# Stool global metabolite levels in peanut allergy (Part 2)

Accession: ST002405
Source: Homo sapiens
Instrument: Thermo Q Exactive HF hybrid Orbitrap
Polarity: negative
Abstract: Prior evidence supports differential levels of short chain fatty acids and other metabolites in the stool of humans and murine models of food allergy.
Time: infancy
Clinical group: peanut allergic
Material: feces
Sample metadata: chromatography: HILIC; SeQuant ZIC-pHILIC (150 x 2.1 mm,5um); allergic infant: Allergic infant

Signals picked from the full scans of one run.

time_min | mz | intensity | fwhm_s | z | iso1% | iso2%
3.05 | 287.2228 | 6.8e4 | 12 | - | - | -
3.05 | 244.1010 | 6.6e4 | 12 | - | - | -
3.05 | 700.3738 | 6.4e4 | 5 | - | - | -
3.05 | 349.1668 | 6.2e4 | 17 | - | - | -
3.05 | 267.5863 | 6.1e4 | 19 | - | - | -
3.05 | 240.0832 | 5.8e4 | 10 | - | - | -
3.05 | 86.3629 | 5.2e4 | 20 | - | - | -
3.08 | 313.1193 | 1.8e5 | 13 | - | - | -
3.08 | 169.1229 | 1.5e5 | 12 | - | - | -
3.08 | 281.5752 | 1.1e5 | 14 | 2 | 56 | -
3.08 | 227.1807 | 1.0e5 | 12 | - | - | -
3.08 | 357.1831 | 1.0e5 | 20 | - | - | -
3.08 | 213.1493 | 9.6e4 | 15 | - | - | -
3.08 | 356.1747 | 9.2e4 | 18 | - | - | -
3.08 | 242.1253 | 9.0e4 | 17 | - | - | -
3.08 | 268.1116 | 8.7e4 | 15 | - | - | -
3.08 | 234.1279 | 7.4e4 | 7 | - | - | -
3.08 | 259.1913 | 7.1e4 | 15 | - | - | -
3.08 | 254.6273 | 6.9e4 | 20 | - | - | -
3.08 | 240.5906 | 6.9e4 | 13 | - | - | -
3.08 | 253.1175 | 6.8e4 | 17 | - | - | -
3.08 | 114.9354 | 6.5e4 | 30 | - | - | -
3.08 | 373.2747 | 6.4e4 | 19 | - | - | -
3.08 | 484.2375 | 5.8e4 | 15 | - | - | -
3.08 | 196.0937 | 5.4e4 | 13 | - | - | -
3.08 | 264.6404 | 4.4e4 | 23 | - | - | -
3.11 | 473.2766 | 2.7e5 | 14 | - | - | -
3.11 | 177.0586 | 2.2e5 | 15 | - | - | -
3.11 | 556.3319 | 2.0e5 | 13 | 1 | 36 | -
3.11 | 241.1174 | 2.0e5 | 22 | 2 | 22 | -
3.11 | 310.6144 | 2.0e5 | 19 | - | - | -
3.11 | 451.2161 | 1.7e5 | 20 | - | - | -
3.11 | 554.3159 | 1.5e5 | 15 | - | - | -
3.11 | 327.2178 | 1.4e5 | 17 | - | - | -
3.11 | 87.0441 | 1.1e5 | 27 | - | - | -
3.11 | 292.1613 | 1.1e5 | 19 | - | - | -
3.11 | 315.1962 | 9.7e4 | 12 | - | - | -
3.11 | 187.1336 | 9.4e4 | 15 | - | - | -
3.11 | 253.5624 | 9.3e4 | 14 | - | - | -
3.11 | 247.1174 | 8.2e4 | 25 | - | - | -
3.11 | 265.5986 | 7.8e4 | 14 | - | - | -
3.11 | 387.2544 | 7.5e4 | 20 | - | - | -
3.11 | 423.0755 | 7.3e4 | 7 | - | - | -
3.11 | 167.1073 | 6.4e4 | 8 | - | - | -
3.11 | 257.0939 | 6.3e4 | 12 | - | - | -
3.11 | 356.2558 | 5.0e4 | 10 | - | - | -
3.11 | 686.3221 | 4.6e4 | 10 | - | - | -
3.14 | 198.0591 | 3.0e5 | 13 | - | - | -
3.14 | 256.1408 | 2.2e5 | 19 | 2 | 40 | -
3.14 | 286.6038 | 2.2e5 | 22 | - | - | -
3.14 | 304.1168 | 2.0e5 | 30 | 2 | 26 | -
3.14 | 342.1408 | 1.2e5 | 14 | - | - | -
3.14 | 206.0780 | 1.0e5 | 15 | - | - | -
3.14 | 219.1043 | 9.2e4 | 17 | - | - | -
3.14 | 299.6389 | 7.3e4 | 15 | - | - | -
3.14 | 231.1600 | 7.2e4 | 8 | - | - | -
3.14 | 205.0704 | 7.1e4 | 8 | - | - | -
3.14 | 291.1439 | 6.8e4 | 32 | - | - | -
3.14 | 496.2743 | 5.8e4 | 12 | - | - | -
3.14 | 246.0050 | 5.7e4 | 10 | - | - | -
3.16 | 284.6515 | 2.4e5 | 14 | 2 | 38 | -
3.16 | 285.1822 | 1.8e5 | 13 | - | - | -
3.16 | 487.2376 | 1.2e5 | 15 | - | - | -
3.16 | 278.1399 | 1.0e5 | 10 | - | - | -
3.16 | 256.1309 | 8.7e4 | 17 | - | - | -
3.16 | 244.1552 | 7.9e4 | 10 | - | - | -
3.16 | 427.2161 | 6.7e4 | 22 | - | - | -
3.16 | 285.5961 | 6.5e4 | 22 | - | - | -
3.16 | 375.1847 | 6.4e4 | 20 | - | - | -
3.16 | 348.6753 | 5.4e4 | 15 | - | - | -
3.16 | 335.6486 | 5.2e4 | 13 | - | - | -
3.16 | 236.5592 | 5.1e4 | 13 | - | - | -
3.16 | 314.6442 | 5.1e4 | 12 | - | - | -
3.16 | 199.1336 | 4.9e4 | 18 | - | - | -
3.16 | 504.2642 | 4.1e4 | 10 | - | - | -
3.19 | 100.9847 | 2.6e5 | 25 | - | - | -
3.19 | 270.1205 | 1.8e5 | 17 | - | - | -
3.19 | 241.6150 | 1.7e5 | 15 | - | - | -
3.19 | 165.0403 | 1.2e5 | 13 | - | - | -
3.19 | 261.1149 | 9.5e4 | 19 | - | - | -
3.19 | 570.3116 | 7.8e4 | 25 | - | - | -
3.19 | 233.5826 | 6.8e4 | 10 | - | - | -
3.19 | 387.1849 | 6.0e4 | 12 | - | - | -
3.19 | 220.1120 | 5.1e4 | 12 | - | - | -
3.19 | 200.0961 | 4.8e4 | 13 | - | - | -
3.19 | 260.0962 | 4.8e4 | 13 | - | - | -
3.19 | 239.5826 | 4.7e4 | 20 | - | - | -
3.19 | 228.0912 | 4.5e4 | 15 | - | - | -
3.19 | 370.2056 | 4.3e4 | 12 | - | - | -
3.19 | 555.3187 | 4.2e4 | 14 | - | - | -
3.22 | 344.6585 | 2.9e5 | 34 | - | - | -
3.22 | 262.1227 | 2.8e5 | 33 | 2 | 25 | -
3.22 | 431.2111 | 2.5e5 | 15 | 1 | 27 | -
3.22 | 165.9786 | 2.5e5 | 15 | - | - | -
3.22 | 187.0882 | 2.5e5 | 15 | 2 | 18 | -
3.22 | 223.1817 | 2.4e5 | 15 | - | - | -
3.22 | 288.6094 | 2.0e5 | 15 | 2 | 34 | -
3.22 | 185.1115 | 1.4e5 | 13 | - | - | -
3.22 | 290.1167 | 1.3e5 | 15 | 2 | 51 | -
3.22 | 273.5963 | 1.1e5 | 15 | - | - | -
3.22 | 595.3856 | 1.0e5 | 17 | 1 | 57 | -
3.22 | 517.2845 | 1.0e5 | 17 | - | - | -
3.22 | 275.0236 | 9.9e4 | 12 | - | - | -
3.22 | 195.6017 | 9.4e4 | 13 | - | - | -
3.22 | 155.1072 | 9.1e4 | 13 | - | - | -
3.22 | 182.0091 | 6.9e4 | 8 | - | - | -
3.22 | 261.1039 | 6.0e4 | 15 | - | - | -
3.22 | 200.1080 | 6.0e4 | 8 | - | - | -
3.22 | 342.2289 | 5.4e4 | 8 | - | - | -
3.22 | 433.2954 | 5.4e4 | 12 | - | - | -
3.22 | 206.0961 | 5.2e4 | 24 | - | - | -
3.22 | 591.3541 | 5.2e4 | 6 | - | - | -
3.22 | 260.1074 | 5.0e4 | 13 | - | - | -
3.22 | 177.0916 | 4.9e4 | 12 | - | - | -
3.25 | 329.2333 | 3.0e5 | 13 | 1 | 20 | -
3.25 | 261.6307 | 1.9e5 | 17 | 2 | 32 | -
3.25 | 293.1405 | 1.3e5 | 22 | 2 | 49 | -
3.25 | 329.1512 | 7.8e4 | 14 | - | - | -
3.25 | 194.1298 | 6.9e4 | 17 | - | - | -
3.25 | 275.6018 | 6.6e4 | 18 | - | - | -
3.25 | 206.6119 | 6.4e4 | 12 | - | - | -
3.25 | 255.1041 | 6.0e4 | 12 | - | - | -
3.25 | 217.1079 | 5.6e4 | 19 | - | - | -
3.25 | 593.3690 | 4.9e4 | 17 | - | - | -
3.25 | 271.1663 | 4.8e4 | 10 | - | - | -
3.25 | 292.1325 | 4.6e4 | 15 | - | - | -
3.25 | 274.5863 | 4.5e4 | 13 | - | - | -
3.25 | 197.1180 | 4.2e4 | 8 | - | - | -
3.27 | 457.1540 | 1.7e5 | 12 | - | - | -
3.27 | 264.1382 | 1.6e5 | 43 | - | - | -
3.27 | 352.6559 | 1.3e5 | 14 | - | - | -
3.27 | 342.2397 | 1.1e5 | 15 | - | - | -
3.27 | 467.2105 | 8.1e4 | 18 | - | - | -
3.27 | 290.6444 | 7.2e4 | 13 | - | - | -
3.27 | 90.9703 | 5.8e4 | 20 | - | - | -
3.27 | 214.6097 | 5.6e4 | 15 | - | - | -
3.27 | 506.1526 | 5.3e4 | 15 | - | - | -
3.27 | 269.1760 | 4.3e4 | 12 | - | - | -
3.27 | 607.3487 | 4.2e4 | 12 | - | - | -
3.29 | 232.0939 | 3.0e5 | 18 | 2 | 29 | -
3.29 | 344.1901 | 1.7e5 | 14 | - | - | -
3.29 | 205.5861 | 1.2e5 | 10 | - | - | -
3.29 | 208.0977 | 1.1e5 | 14 | - | - | -
3.29 | 447.3118 | 1.0e5 | 18 | - | - | -
3.29 | 287.1977 | 8.7e4 | 10 | - | - | -
3.29 | 287.1056 | 7.8e4 | 23 | - | - | -
3.29 | 264.1243 | 7.8e4 | 8 | - | - | -
3.29 | 425.2004 | 7.7e4 | 14 | - | - | -
3.29 | 194.5940 | 6.0e4 | 7 | - | - | -
3.29 | 156.0595 | 6.0e4 | 7 | - | - | -
3.29 | 213.0921 | 6.0e4 | 10 | - | - | -
3.29 | 185.1179 | 5.0e4 | 19 | - | - | -
3.29 | 214.1021 | 4.8e4 | 12 | - | - | -
3.29 | 317.6403 | 4.7e4 | 17 | - | - | -
3.29 | 163.0760 | 4.6e4 | 10 | - | - | -
3.33 | 483.2532 | 1.6e5 | 14 | 1 | 30 | -
3.33 | 198.0704 | 1.3e5 | 12 | - | - | -
3.33 | 230.1397 | 9.4e4 | 10 | - | - | -
3.33 | 254.0961 | 8.1e4 | 15 | - | - | -
3.33 | 528.2995 | 7.0e4 | 8 | - | - | -
3.33 | 506.3486 | 5.4e4 | 10 | - | - | -
3.36 | 352.1544 | 3.1e5 | 12 | - | - | -
3.36 | 277.1555 | 2.6e5 | 12 | - | - | -
3.36 | 342.1743 | 2.5e5 | 12 | - | - | -
3.36 | 270.6362 | 2.4e5 | 10 | - | - | -
3.36 | 200.9860 | 1.7e5 | 10 | - | - | -
3.36 | 222.0804 | 1.6e5 | 8 | - | - | -
3.36 | 379.2127 | 1.3e5 | 12 | - | - | -
3.36 | 261.6122 | 8.7e4 | 16 | - | - | -
3.36 | 200.1288 | 8.5e4 | 16 | - | - | -
3.36 | 512.2689 | 7.2e4 | 15 | - | - | -
3.36 | 311.0231 | 6.7e4 | 9 | - | - | -
3.36 | 294.6010 | 5.8e4 | 10 | - | - | -
3.36 | 257.1503 | 5.7e4 | 7 | - | - | -
3.36 | 477.2608 | 5.6e4 | 17 | - | - | -
3.38 | 337.6689 | 2.9e5 | 25 | - | - | -
3.38 | 159.1020 | 2.5e5 | 9 | - | - | -
3.38 | 547.2946 | 2.2e5 | 17 | 1 | 46 | -
3.38 | 463.3059 | 1.9e5 | 14 | - | - | -
3.38 | 317.1142 | 1.9e5 | 11 | - | - | -
3.38 | 271.1280 | 1.4e5 | 24 | - | - | -
3.38 | 248.0959 | 1.1e5 | 9 | - | - | -
3.38 | 553.2948 | 1.1e5 | 14 | - | - | -
3.38 | 531.2258 | 9.1e4 | 9 | - | - | -
3.38 | 136.0396 | 8.5e4 | 11 | - | - | -
3.38 | 461.2906 | 7.3e4 | 15 | - | - | -
3.38 | 328.2245 | 6.4e4 | 9 | - | - | -
3.38 | 481.2375 | 6.3e4 | 8 | - | - | -
3.38 | 358.2235 | 5.9e4 | 9 | - | - | -
3.38 | 246.5627 | 5.3e4 | 12 | - | - | -
3.41 | 435.3112 | 2.5e5 | 14 | - | - | -
3.41 | 195.0659 | 2.5e5 | 9 | - | - | -
3.41 | 591.3192 | 2.4e5 | 13 | 1 | 44 | -
3.41 | 331.1297 | 1.8e5 | 9 | - | - | -
3.41 | 268.5674 | 1.8e5 | 18 | - | - | -
3.41 | 151.0395 | 1.7e5 | 7 | - | - | -
3.41 | 318.1744 | 1.6e5 | 13 | - | - | -
3.41 | 279.0331 | 1.5e5 | 11 | - | - | -
3.41 | 609.3635 | 1.4e5 | 16 | - | - | -
3.41 | 141.0915 | 1.2e5 | 14 | - | - | -
